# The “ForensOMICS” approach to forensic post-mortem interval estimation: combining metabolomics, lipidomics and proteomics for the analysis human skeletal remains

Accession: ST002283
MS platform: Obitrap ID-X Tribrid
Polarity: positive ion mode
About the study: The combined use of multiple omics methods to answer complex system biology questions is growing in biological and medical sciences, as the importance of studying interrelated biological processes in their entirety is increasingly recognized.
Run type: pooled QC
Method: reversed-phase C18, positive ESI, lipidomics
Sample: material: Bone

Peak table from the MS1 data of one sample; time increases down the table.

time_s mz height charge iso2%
197 708.967 8.6e5 - -
197 728.590 8.4e5 - -
197 924.142 8.1e5 - -
197 617.475 8.1e5 - -
197 1140.821 7.9e5 - -
197 659.516 7.9e5 - -
197 775.489 7.7e5 - -
197 866.100 7.7e5 - -
197 663.482 7.4e5 - -
197 461.326 7.4e5 - -
197 732.548 7.2e5 - -
197 620.412 7.0e5 - -
197 1184.847 7.0e5 - -
197 692.478 6.9e5 - -
197 675.519 6.8e5 - -
197 946.156 6.8e5 - -
197 393.212 6.7e5 - -
197 705.457 6.6e5 - -
197 672.435 6.6e5 - -
197 705.492 6.5e5 2 -
197 672.492 6.5e5 - -
197 466.412 6.5e5 - -
197 1001.728 6.5e5 - -
197 385.295 6.4e5 - -
197 355.284 6.4e5 - -
197 739.539 6.3e5 - -
197 859.594 6.2e5 1 -
197 391.344 6.2e5 - -
197 838.566 6.1e5 - -
197 817.582 5.9e5 - -
197 605.441 5.9e5 - -
197 917.634 5.8e5 - -
197 703.477 5.8e5 - -
197 540.412 5.8e5 - -
197 679.476 5.8e5 - -
197 661.961 5.7e5 2 -
197 653.439 5.6e5 - -
197 891.618 5.5e5 - -
197 772.026 5.5e5 - -
197 721.487 5.4e5 - -
